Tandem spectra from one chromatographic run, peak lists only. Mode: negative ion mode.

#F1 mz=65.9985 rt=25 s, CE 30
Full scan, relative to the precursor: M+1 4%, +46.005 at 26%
[50.0052, 6]
[65.9991, 1000]

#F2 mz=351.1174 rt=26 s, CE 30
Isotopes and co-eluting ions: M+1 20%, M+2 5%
[110.0242, 114]
[112.0400, 160]
[124.0399, 1000]
[126.0558, 126]
[156.0661, 322]
[206.0453, 70]
[218.0405, 59]
[235.0536, 72]
[252.0611, 78]
[279.0726, 97]
[309.1780, 64]

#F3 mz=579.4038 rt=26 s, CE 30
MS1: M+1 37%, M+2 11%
[323.1652, 13]
[577.5731, 6]
[579.4069, 1000]

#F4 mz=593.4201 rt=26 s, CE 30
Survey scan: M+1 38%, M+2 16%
[309.1469, 7]
[337.1838, 9]
[593.4216, 1000]

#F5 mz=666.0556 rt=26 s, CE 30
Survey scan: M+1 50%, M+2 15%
[593.4185, 16]
[663.9371, 6]
[666.0568, 1000]

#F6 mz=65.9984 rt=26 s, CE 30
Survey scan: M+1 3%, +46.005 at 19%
[65.9995, 1000]

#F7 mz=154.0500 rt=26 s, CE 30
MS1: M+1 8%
[52.0216, 1000]

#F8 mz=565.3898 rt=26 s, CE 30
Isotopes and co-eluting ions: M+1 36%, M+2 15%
[309.1519, 30]
[565.3911, 1000]

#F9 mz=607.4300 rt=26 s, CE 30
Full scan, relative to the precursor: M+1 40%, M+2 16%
[323.1712, 6]
[351.1863, 8]
[565.3908, 11]
[607.4339, 1000]

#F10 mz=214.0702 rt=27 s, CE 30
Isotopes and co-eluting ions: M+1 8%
[41.9987, 1000]

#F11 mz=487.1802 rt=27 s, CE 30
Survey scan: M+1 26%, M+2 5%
[65.9982, 85]
[112.0395, 1000]
[124.0398, 57]
[138.0551, 221]
[159.0549, 583]
[219.0741, 41]
[249.0863, 57]
[265.1167, 105]
[370.1403, 370]
[416.1792, 72]

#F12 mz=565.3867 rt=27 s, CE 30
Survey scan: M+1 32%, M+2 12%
[309.1526, 28]
[565.3922, 1000]

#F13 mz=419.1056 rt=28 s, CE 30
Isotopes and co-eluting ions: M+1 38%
[97.0291, 766]
[109.0280, 223]
[112.0390, 282]
[169.0130, 1000]
[181.0132, 68]

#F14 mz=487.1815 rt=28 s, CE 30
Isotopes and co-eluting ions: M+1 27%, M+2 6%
[65.9986, 91]
[112.0400, 1000]
[124.0390, 84]
[138.0553, 218]
[159.0556, 600]
[203.0428, 48]
[219.0749, 59]
[249.0885, 65]
[265.1190, 87]
[370.1391, 351]
[416.1773, 79]

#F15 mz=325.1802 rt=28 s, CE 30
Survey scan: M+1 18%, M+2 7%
[65.9991, 5]
[96.9596, 28]
[112.0390, 8]
[183.0107, 68]
[184.0168, 7]
[325.1798, 1000]

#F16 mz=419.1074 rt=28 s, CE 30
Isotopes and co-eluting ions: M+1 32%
[97.0289, 826]
[109.0281, 317]
[112.0392, 226]
[169.0137, 1000]
[181.0122, 60]

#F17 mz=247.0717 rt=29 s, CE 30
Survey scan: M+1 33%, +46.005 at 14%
[52.0217, 336]
[66.0010, 98]
[78.0350, 280]
[96.9596, 142]
[96.9644, 128]
[104.0499, 123]
[129.0457, 190]
[131.0652, 1000]
[223.0279, 83]
[225.2717, 84]
[227.0645, 196]
[227.2315, 56]

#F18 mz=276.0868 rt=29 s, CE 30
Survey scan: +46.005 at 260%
[65.0151, 297]
[65.9989, 284]
[79.9565, 102]
[91.0156, 54]
[96.9627, 335]
[98.0253, 75]
[102.0395, 57]
[115.0312, 142]
[116.0433, 41]
[128.0510, 128]
[140.0452, 45]
[140.0576, 67]
[144.0441, 341]
[145.0107, 91]
[146.0196, 229]
[154.0242, 70]
[159.0385, 191]
[172.0362, 99]
[174.0531, 1000]
[188.0350, 633]
[188.0637, 78]
[196.0663, 132]
[201.0860, 80]
[202.0393, 54]
[216.0622, 153]
[216.0791, 83]

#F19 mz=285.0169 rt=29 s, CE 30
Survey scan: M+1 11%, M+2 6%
[41.9988, 67]
[52.0212, 393]
[66.0007, 211]
[78.0345, 504]
[79.9592, 46]
[94.0297, 151]
[95.0099, 101]
[95.0181, 101]
[96.0056, 102]
[96.9590, 434]
[96.9671, 102]
[100.9678, 52]
[133.0051, 120]
[138.0230, 548]
[178.0861, 346]
[186.0477, 71]
[281.1366, 1000]

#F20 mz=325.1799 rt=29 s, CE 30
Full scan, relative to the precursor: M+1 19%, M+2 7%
[65.9978, 6]
[96.9587, 31]
[112.0397, 7]
[183.0096, 60]
[184.0160, 6]
[325.1790, 1000]

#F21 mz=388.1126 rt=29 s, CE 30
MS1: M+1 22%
[66.0350, 509]
[75.0086, 390]
[94.0294, 135]
[111.0075, 74]
[132.0453, 326]
[138.0195, 590]
[144.0448, 390]
[159.0550, 1000]
[162.0209, 66]
[165.0640, 95]
[170.0603, 67]
[171.0546, 699]
[174.0554, 104]
[180.0261, 81]
[189.0650, 106]
[195.0517, 103]
[197.0717, 218]
[203.0643, 66]
[206.0747, 79]
[209.0659, 69]
[212.0722, 80]
[223.0485, 110]
[227.0822, 78]
[230.0814, 131]
[232.0984, 87]
[233.0681, 124]
[241.0581, 189]
[241.0965, 100]
[251.0803, 87]
[253.0594, 64]
[257.0894, 74]
[269.0919, 254]
[286.0954, 84]
[287.0994, 190]
[326.1853, 93]
[369.2009, 71]

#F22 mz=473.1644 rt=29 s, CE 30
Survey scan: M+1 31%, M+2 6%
[65.9991, 95]
[98.0240, 78]
[112.0387, 1000]
[124.0408, 64]
[138.0559, 121]
[159.0549, 736]
[203.0449, 47]
[251.1017, 61]
[356.1254, 96]
[370.1388, 168]
[402.1706, 67]

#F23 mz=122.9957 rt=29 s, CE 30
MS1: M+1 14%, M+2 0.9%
[79.9548, 1000]

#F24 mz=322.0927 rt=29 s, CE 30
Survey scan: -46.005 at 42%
[65.0144, 131]
[65.9983, 344]
[154.0401, 75]
[170.0348, 48]
[197.0449, 1000]
[269.0682, 49]

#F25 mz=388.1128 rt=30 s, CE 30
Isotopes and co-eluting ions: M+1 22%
[65.9980, 61]
[66.0343, 149]
[75.0083, 383]
[108.0078, 175]
[112.0398, 67]
[132.0450, 299]
[138.0187, 122]
[144.0434, 275]
[159.0545, 1000]
[160.0392, 78]
[162.0171, 65]
[165.0667, 60]
[170.0580, 92]
[171.0547, 638]
[174.0543, 57]
[179.0651, 62]
[180.0272, 97]
[197.0696, 444]
[209.0691, 74]
[212.0674, 91]
[213.0638, 47]
[216.0628, 89]
[223.0493, 126]
[227.0831, 106]
[230.0806, 113]
[232.0993, 75]
[233.0681, 52]
[234.0764, 63]
[241.0604, 155]
[241.0945, 147]
[242.0813, 87]
[257.0935, 63]
[260.0857, 78]
[269.0900, 282]
[286.0943, 73]
[287.1024, 150]

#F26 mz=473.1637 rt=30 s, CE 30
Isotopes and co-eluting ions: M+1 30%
[65.9987, 61]
[98.0227, 74]
[112.0397, 1000]
[124.0385, 48]
[138.0544, 155]
[159.0560, 576]
[251.1028, 51]
[370.1384, 140]
[402.1671, 50]

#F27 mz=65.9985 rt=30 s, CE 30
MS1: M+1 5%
[65.9993, 1000]

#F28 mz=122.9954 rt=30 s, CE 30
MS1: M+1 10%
[79.9541, 448]
[122.9984, 1000]

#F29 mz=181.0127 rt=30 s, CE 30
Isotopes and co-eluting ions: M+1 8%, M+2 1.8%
[51.0237, 242]
[57.9749, 361]
[66.0001, 220]
[79.9598, 121]
[80.0155, 636]
[96.9599, 1000]
[109.0270, 990]
[109.0336, 495]
[116.9331, 586]

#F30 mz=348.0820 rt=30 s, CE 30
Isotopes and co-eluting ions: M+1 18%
[41.9992, 415]
[65.9990, 151]
[79.9566, 125]
[89.0259, 88]
[97.0264, 69]
[106.0022, 144]
[112.0385, 74]
[120.0077, 77]
[125.9938, 235]
[126.0303, 274]
[134.0022, 270]
[134.0209, 81]
[137.0216, 354]
[143.0034, 418]
[154.0274, 390]
[155.0340, 710]
[159.0579, 117]
[160.0051, 118]
[163.9934, 119]
[170.0175, 273]
[174.9863, 62]
[190.9874, 129]
[193.0383, 129]
[199.0225, 230]
[205.0383, 67]
[206.0423, 134]
[210.0794, 186]
[216.9771, 292]
[220.0234, 69]
[221.0372, 173]
[222.0717, 104]
[227.0571, 1000]
[230.0537, 71]
[238.0710, 180]
[253.0899, 185]
[266.0645, 76]

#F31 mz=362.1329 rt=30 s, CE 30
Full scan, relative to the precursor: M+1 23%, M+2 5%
[112.0391, 1000]
[147.0551, 241]
[159.0542, 176]
[190.0509, 41]
[193.0967, 106]

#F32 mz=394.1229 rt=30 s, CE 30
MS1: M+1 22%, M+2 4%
[41.9989, 259]
[133.9986, 91]
[154.0254, 94]
[155.0338, 117]
[199.0247, 74]
[227.0556, 1000]

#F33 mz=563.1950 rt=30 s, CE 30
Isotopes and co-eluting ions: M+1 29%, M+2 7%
[124.0390, 124]
[156.0655, 1000]
[339.9092, 40]
[563.1985, 48]

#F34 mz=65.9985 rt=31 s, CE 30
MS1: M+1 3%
[65.9995, 1000]

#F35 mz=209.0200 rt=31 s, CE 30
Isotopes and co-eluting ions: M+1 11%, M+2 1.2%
[50.0037, 345]
[52.0195, 286]
[69.9758, 164]
[77.0139, 191]
[96.9587, 162]
[97.9867, 53]
[122.9961, 1000]
[143.0035, 45]

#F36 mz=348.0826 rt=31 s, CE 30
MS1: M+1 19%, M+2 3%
[41.9985, 249]
[65.9979, 43]
[90.0121, 61]
[97.9929, 56]
[106.0035, 80]
[125.9963, 119]
[126.0355, 60]
[131.0235, 41]
[133.0021, 49]
[134.0018, 177]
[137.0272, 79]
[143.0034, 51]
[148.0093, 52]
[154.0265, 223]
[155.0346, 355]
[190.9888, 118]
[193.0410, 49]
[198.0253, 50]
[199.0235, 225]
[202.9929, 51]
[205.0323, 76]
[216.9804, 42]
[219.0434, 100]
[221.0333, 79]
[222.0764, 211]
[227.0563, 1000]
[231.9978, 86]
[238.0684, 99]
[250.0687, 56]
[266.0612, 64]
[268.1098, 70]
[274.0840, 59]

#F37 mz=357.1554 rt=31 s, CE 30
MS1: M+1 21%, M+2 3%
[52.0196, 92]
[133.0390, 91]
[138.0557, 1000]
[152.0695, 42]
[159.0564, 112]
[205.0966, 71]
[212.0801, 50]
[284.1029, 139]

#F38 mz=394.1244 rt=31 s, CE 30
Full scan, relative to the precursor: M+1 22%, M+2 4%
[41.9992, 278]
[90.0093, 46]
[133.9993, 85]
[154.0259, 103]
[155.0341, 123]
[180.0293, 41]
[199.0234, 94]
[221.0328, 41]
[227.0564, 1000]

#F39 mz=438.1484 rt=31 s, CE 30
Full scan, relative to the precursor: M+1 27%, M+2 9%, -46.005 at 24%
[41.9988, 187]
[57.9943, 87]
[112.0400, 54]
[124.0402, 365]
[126.0561, 42]
[156.0662, 1000]
[204.0543, 47]
[233.0932, 62]
[277.0563, 45]
[322.0954, 44]
[337.0692, 87]
[438.1535, 41]

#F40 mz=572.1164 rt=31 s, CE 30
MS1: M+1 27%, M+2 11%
[80.9653, 1000]
[96.0079, 70]
[159.9701, 280]
[206.0118, 643]

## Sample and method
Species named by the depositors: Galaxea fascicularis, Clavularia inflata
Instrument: ABI Sciex 6600 TripleTOF
Preparation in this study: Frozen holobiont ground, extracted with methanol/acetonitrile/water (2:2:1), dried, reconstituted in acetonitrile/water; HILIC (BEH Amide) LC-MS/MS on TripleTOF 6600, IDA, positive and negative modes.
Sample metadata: material: whole coral holobiont; method: HILIC, negative mode; time: 72 h; treatment: heat stress (33 °C)
Dataset: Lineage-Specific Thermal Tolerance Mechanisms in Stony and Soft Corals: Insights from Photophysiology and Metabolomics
